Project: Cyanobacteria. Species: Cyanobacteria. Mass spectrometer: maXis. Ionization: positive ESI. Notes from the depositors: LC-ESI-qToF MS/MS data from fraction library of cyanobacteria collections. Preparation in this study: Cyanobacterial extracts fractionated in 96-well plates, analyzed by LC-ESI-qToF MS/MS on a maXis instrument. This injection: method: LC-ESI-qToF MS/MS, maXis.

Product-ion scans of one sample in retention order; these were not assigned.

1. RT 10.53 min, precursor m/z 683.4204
173.0795 | 36;
216.9218 | 27;
226.9559 | 100;
257.0929 | 28;
260.1141 | 30;
265.9548 | 30;
271.2466 | 30;
276.9434 | 34;
286.0959 | 32;
325.2482 | 32;
340.3543 | 36;
341.3428 | 30;
399.2335 | 27;
400.8456 | 40;
515.3171 | 28;
597.3189 | 32;
598.3214 | 29;
612.6255 | 30;
635.3304 | 27;
651.8890 | 26;
681.0186 | 26;
681.4931 | 32

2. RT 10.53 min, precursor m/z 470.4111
129.9969 | 8;
200.9503 | 7;
204.8681 | 8;
211.2523 | 8;
226.2132 | 8;
226.9498 | 11;
234.8928 | 7;
245.1036 | 7;
265.9645 | 14;
270.2419 | 100;
271.2456 | 27;
288.2538 | 25;
290.2582 | 7;
298.2755 | 8;
320.8663 | 14;
336.9283 | 7;
401.9301 | 7;
413.2605 | 8;
427.2765 | 15;
467.5392 | 8;
468.2444 | 7;
468.2859 | 7

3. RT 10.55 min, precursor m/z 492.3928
171.0627 | 2;
226.2129 | 3;
242.2121 | 5;
242.2853 | 3;
270.2420 | 100;
271.2466 | 19;
288.9187 | 2;
292.2232 | 2;
298.2721 | 3;
338.6998 | 2;
421.3378 | 2;
453.7726 | 3;
490.3242 | 3;
490.8045 | 2

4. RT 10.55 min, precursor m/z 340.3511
107.9700 | 75;
223.1532 | 100;
231.1012 | 73;
240.2358 | 92;
249.0071 | 75

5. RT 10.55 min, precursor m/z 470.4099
106.0902 | 9;
158.9631 | 10;
201.0797 | 8;
226.2109 | 9;
227.2000 | 10;
229.2171 | 7;
242.2101 | 12;
265.9611 | 17;
270.2419 | 100;
271.2484 | 38;
272.2510 | 6;
288.2536 | 23;
298.2748 | 19;
299.0990 | 8;
384.1596 | 7;
402.2766 | 8;
402.9355 | 7;
427.2780 | 6;
428.2730 | 7;
466.3199 | 7;
467.7865 | 8;
468.2408 | 6

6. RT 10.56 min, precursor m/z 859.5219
129.9913 | 11;
178.1523 | 8;
226.9494 | 35;
243.9424 | 13;
244.9754 | 9;
301.1331 | 8;
315.1589 | 8;
354.3725 | 9;
364.9225 | 10;
441.2947 | 100;
442.2965 | 23;
443.3039 | 17;
451.1626 | 10;
456.8406 | 8;
498.3449 | 8;
500.1280 | 9;
522.5955 | 37;
523.5947 | 12;
554.8361 | 8;
566.9019 | 8;
802.2158 | 9;
811.9064 | 8

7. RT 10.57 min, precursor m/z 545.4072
133.0895 | 43;
188.0784 | 42;
199.0953 | 45;
224.8872 | 47;
226.9546 | 45;
252.8884 | 50;
265.9691 | 42;
293.1325 | 76;
333.1680 | 82;
389.2262 | 65;
395.2825 | 44;
412.9084 | 44;
415.3668 | 48;
419.2729 | 56;
459.2904 | 49;
460.2975 | 49;
472.0453 | 44;
481.2554 | 43;
543.1246 | 50;
543.2533 | 50;
543.3100 | 43;
543.3635 | 100

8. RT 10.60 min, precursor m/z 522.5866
57.0680 | 52;
109.1042 | 49;
169.1628 | 62;
173.0809 | 58;
184.8888 | 78;
185.8849 | 83;
186.1862 | 48;
188.1029 | 49;
200.1215 | 52;
214.9651 | 49;
227.2000 | 50;
254.1431 | 50;
268.2979 | 52;
270.3146 | 88;
320.8654 | 49;
327.8373 | 50;
381.3255 | 64;
388.8522 | 91;
454.1863 | 57;
519.8535 | 59;
520.3379 | 62;
520.5749 | 100

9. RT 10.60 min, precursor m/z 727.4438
158.9616 | 66;
171.0629 | 55;
226.9519 | 65;
230.9229 | 55;
252.8764 | 100;
311.2742 | 77;
320.8660 | 44;
457.3602 | 44;
498.2032 | 46;
524.8221 | 47;
525.2810 | 46;
588.2333 | 49;
592.4789 | 51;
656.3831 | 49;
657.3693 | 44;
658.3680 | 60;
660.8116 | 46;
685.4290 | 93;
723.4982 | 73;
725.5176 | 46;
725.6190 | 48;
725.7667 | 48

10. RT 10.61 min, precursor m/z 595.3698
130.1572 | 12;
158.9626 | 15;
173.0835 | 11;
174.0825 | 16;
184.0741 | 11;
184.8844 | 10;
226.9494 | 13;
277.9310 | 11;
289.1875 | 10;
294.9372 | 11;
301.0782 | 11;
320.8624 | 10;
332.8180 | 11;
362.9231 | 10;
431.8941 | 13;
459.2092 | 9;
521.8293 | 12;
525.2863 | 17;
526.2878 | 17;
592.3555 | 13;
593.3708 | 16;
595.3761 | 100

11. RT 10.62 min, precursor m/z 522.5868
113.0579 | 33;
135.0012 | 32;
167.1137 | 36;
184.8868 | 59;
270.2834 | 27;
270.3199 | 70;
271.3156 | 39;
297.3257 | 31;
320.8579 | 33;
354.0855 | 32;
367.8810 | 27;
386.2338 | 32;
388.8510 | 27;
389.8484 | 51;
397.2884 | 27;
397.3224 | 30;
425.1374 | 31;
441.3062 | 40;
441.3921 | 30;
509.5767 | 32;
520.3152 | 29;
520.5762 | 100

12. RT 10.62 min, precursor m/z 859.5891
147.9971 | 2;
226.9504 | 5;
227.9835 | 2;
315.1581 | 7;
320.8706 | 2;
354.3744 | 2;
354.7262 | 2;
356.3698 | 2;
362.9308 | 3;
401.9295 | 2;
438.4970 | 2;
441.2968 | 100;
442.3004 | 28;
443.3061 | 5;
448.7732 | 3;
456.8450 | 2;
472.8623 | 2;
482.3350 | 3;
483.3384 | 3;
488.8256 | 2;
592.8224 | 2;
597.4736 | 2

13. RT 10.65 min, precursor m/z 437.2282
122.0983 | 5;
184.8906 | 11;
186.0232 | 6;
234.0666 | 6;
252.8723 | 10;
297.1541 | 6;
320.6769 | 8;
320.8600 | 18;
321.1296 | 5;
371.1689 | 7;
372.1703 | 5;
388.8537 | 7;
410.9611 | 7;
418.2552 | 5;
437.2344 | 100

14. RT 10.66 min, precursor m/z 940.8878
135.0012 | 8;
158.9641 | 14;
189.0867 | 7;
226.9532 | 57;
265.9598 | 14;
362.9363 | 7;
430.9048 | 16;
438.5021 | 9;
442.8769 | 8;
469.1823 | 8;
517.9310 | 8;
522.5934 | 100;
523.6039 | 48;
526.3120 | 7;
526.6043 | 7;
634.8806 | 10;
702.8635 | 8;
734.8555 | 8;
750.5788 | 8;
768.1169 | 8;
838.8127 | 8;
894.7501 | 10

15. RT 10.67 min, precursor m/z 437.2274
128.9567 | 49;
184.8950 | 100;
185.8823 | 39;
189.9993 | 58;
209.0395 | 39;
217.0958 | 46;
232.9781 | 46;
241.0080 | 35;
242.2919 | 50;
267.1617 | 34;
320.8623 | 70;
351.3127 | 34;
366.3464 | 50;
367.2078 | 39;
419.2291 | 35;
434.2895 | 32;
434.7447 | 38;
434.7737 | 53;
435.2137 | 40;
435.2511 | 35;
435.2885 | 59

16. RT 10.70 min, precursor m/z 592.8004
173.0780 | 100;
177.1128 | 29;
247.2019 | 32;
254.1719 | 27;
254.2924 | 30;
271.1516 | 32;
275.8317 | 27;
300.9921 | 27;
310.3061 | 37;
338.7810 | 32;
351.9248 | 32;
375.8620 | 34;
442.8616 | 30;
455.3411 | 35;
456.8389 | 31;
523.2263 | 29;
524.8246 | 30;
525.2936 | 37;
562.8539 | 30;
573.3894 | 50;
589.3965 | 48;
590.4388 | 52

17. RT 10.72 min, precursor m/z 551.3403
107.9659 | 22;
199.0911 | 22;
254.0415 | 19;
265.9754 | 20;
270.3163 | 22;
281.9334 | 21;
287.1435 | 31;
398.3111 | 20;
430.9103 | 21;
467.2533 | 21;
469.2042 | 19;
481.2593 | 53;
482.2654 | 23;
505.3762 | 20;
508.4949 | 23;
508.5434 | 100;
509.7388 | 20;
548.4203 | 26;
549.1974 | 20;
549.3174 | 22;
549.3560 | 47;
549.4129 | 23

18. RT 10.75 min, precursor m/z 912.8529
129.9872 | 9;
158.9643 | 13;
189.0818 | 9;
206.7585 | 11;
226.9512 | 24;
240.9126 | 11;
265.9371 | 9;
270.9816 | 9;
301.1790 | 13;
311.2960 | 8;
336.9232 | 10;
401.9347 | 8;
442.3011 | 9;
491.3652 | 9;
494.5655 | 100;
495.5677 | 38;
496.5767 | 17;
497.5663 | 9;
554.7488 | 9;
591.2939 | 8;
777.7576 | 9;
908.5512 | 8

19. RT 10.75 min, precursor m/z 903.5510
158.9646 | 28;
175.9549 | 9;
226.9523 | 100;
227.9571 | 9;
239.8357 | 10;
308.0180 | 10;
427.2958 | 10;
441.2951 | 25;
480.5475 | 14;
481.5520 | 39;
483.5523 | 10;
498.9063 | 13;
499.0576 | 9;
520.2450 | 10;
566.8877 | 26;
567.2241 | 10;
606.2688 | 13;
634.8812 | 23;
699.9608 | 9;
702.8671 | 10;
770.8441 | 15;
772.5159 | 11

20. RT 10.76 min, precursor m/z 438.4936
171.0115 | 75;
228.1318 | 61;
229.8846 | 52;
242.2803 | 61;
252.1713 | 68;
263.8289 | 52;
315.1530 | 100;
326.7763 | 60;
328.1269 | 51;
341.1010 | 52;
353.7988 | 50;
369.0227 | 55;
371.2051 | 56;
391.4629 | 63;
406.2159 | 60;
421.0212 | 55;
423.7781 | 68;
429.8963 | 50;
435.2601 | 87;
435.3064 | 51;
436.2994 | 52;
436.7712 | 57

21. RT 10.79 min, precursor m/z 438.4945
170.1324 | 41;
214.2600 | 55;
218.9196 | 50;
221.0064 | 44;
221.8978 | 43;
242.2799 | 75;
243.2846 | 50;
247.1737 | 55;
266.8723 | 79;
298.1744 | 47;
300.9749 | 45;
315.1611 | 71;
321.8653 | 65;
324.8858 | 51;
335.0222 | 44;
349.0894 | 50;
368.9757 | 43;
371.1821 | 42;
406.2107 | 42;
436.2928 | 100;
436.3522 | 50;
436.7472 | 48

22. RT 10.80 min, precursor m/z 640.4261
69.9791 | 20;
158.9648 | 24;
206.0977 | 14;
224.1686 | 14;
226.9501 | 14;
227.1222 | 18;
283.2641 | 17;
298.0301 | 15;
379.9359 | 15;
436.9468 | 25;
464.0972 | 15;
472.9626 | 14;
502.2319 | 15;
504.7818 | 15;
525.2997 | 15;
569.3085 | 20;
570.3334 | 33;
634.3961 | 16;
637.3320 | 16;
637.3940 | 20;
638.4579 | 28;
640.4282 | 100

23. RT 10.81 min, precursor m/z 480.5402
129.9870 | 5;
155.1440 | 5;
158.9649 | 5;
177.1657 | 5;
184.8878 | 6;
226.9531 | 6;
228.2647 | 5;
256.2683 | 5;
271.0761 | 5;
306.1865 | 5;
315.1819 | 7;
334.9565 | 5;
413.2239 | 6;
441.2956 | 100;
442.2981 | 28;
443.3069 | 8;
474.3008 | 5;
477.2357 | 5;
477.3052 | 7;
478.2274 | 5;
478.2812 | 7;
478.7881 | 6

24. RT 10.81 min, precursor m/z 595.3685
155.0696 | 43;
158.9649 | 79;
182.8907 | 58;
214.1133 | 49;
218.9048 | 49;
226.9515 | 47;
252.8772 | 53;
294.9359 | 44;
308.9088 | 47;
310.1623 | 43;
325.0076 | 49;
331.1808 | 57;
352.8138 | 49;
430.9033 | 44;
438.2289 | 46;
447.3078 | 49;
525.2855 | 100;
526.2977 | 47;
550.7613 | 53;
587.3843 | 52;
593.3104 | 53;
593.3730 | 53

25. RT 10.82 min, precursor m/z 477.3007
133.0843 | 63;
135.0129 | 54;
149.0183 | 65;
209.0337 | 63;
238.9147 | 66;
243.0793 | 57;
247.8405 | 68;
254.2765 | 54;
259.9503 | 58;
282.0806 | 68;
441.2966 | 52;
443.7372 | 65;
455.1201 | 71;
459.2742 | 37;
475.2853 | 100

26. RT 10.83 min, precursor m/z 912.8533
133.9858 | 10;
199.9865 | 9;
201.0518 | 10;
220.9383 | 9;
226.9500 | 38;
228.9602 | 11;
242.9273 | 10;
248.1696 | 10;
265.9604 | 14;
384.6792 | 10;
398.8994 | 9;
430.9088 | 9;
444.8606 | 10;
481.2566 | 9;
494.5618 | 100;
495.5665 | 54;
496.5667 | 21;
720.7840 | 10;
742.8734 | 9;
769.9832 | 10;
772.8299 | 10;
775.8838 | 9

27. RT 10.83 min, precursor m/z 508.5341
141.1611 | 10;
142.0587 | 10;
184.8934 | 10;
194.0535 | 10;
226.9522 | 20;
232.1323 | 12;
256.2661 | 18;
265.9583 | 16;
284.2935 | 23;
306.8938 | 17;
336.8025 | 11;
339.1734 | 12;
437.2278 | 15;
438.2448 | 13;
441.2941 | 100;
442.3015 | 33;
448.9304 | 10;
450.4670 | 10;
467.3445 | 15;
475.2965 | 20;
492.5432 | 14;
506.3156 | 10

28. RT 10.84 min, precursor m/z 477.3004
171.8658 | 38;
175.9574 | 59;
199.1265 | 38;
228.2688 | 48;
241.2648 | 36;
256.2974 | 53;
280.9623 | 36;
305.1465 | 38;
331.1687 | 36;
352.9077 | 43;
377.3415 | 40;
396.9823 | 39;
411.1638 | 36;
415.2498 | 60;
436.9763 | 44;
439.2800 | 41;
441.3023 | 42;
459.2654 | 67;
474.1454 | 66;
474.3518 | 100;
474.8216 | 43;
475.3449 | 55

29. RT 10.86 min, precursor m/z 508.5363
191.2000 | 32;
217.1003 | 23;
226.2570 | 23;
227.9507 | 27;
243.2873 | 23;
256.2614 | 100;
256.2989 | 23;
259.7996 | 27;
265.9691 | 23;
270.3170 | 26;
282.3125 | 25;
283.3087 | 25;
284.2912 | 99;
285.3020 | 27;
306.8899 | 28;
421.1792 | 23;
437.2838 | 23;
441.2975 | 76;
442.2983 | 28;
464.7447 | 27;
469.0666 | 23;
501.8349 | 24

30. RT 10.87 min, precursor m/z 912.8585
158.9674 | 9;
200.9530 | 8;
210.9776 | 11;
226.9490 | 36;
261.2226 | 10;
265.9606 | 12;
355.1541 | 9;
362.9299 | 23;
400.2202 | 8;
480.5641 | 12;
481.5493 | 10;
493.5457 | 9;
494.5655 | 100;
495.5680 | 36;
496.5756 | 14;
522.5844 | 10;
702.8789 | 9;
728.8264 | 11;
744.8657 | 10;
843.5297 | 8;
889.6034 | 8;
909.6479 | 10
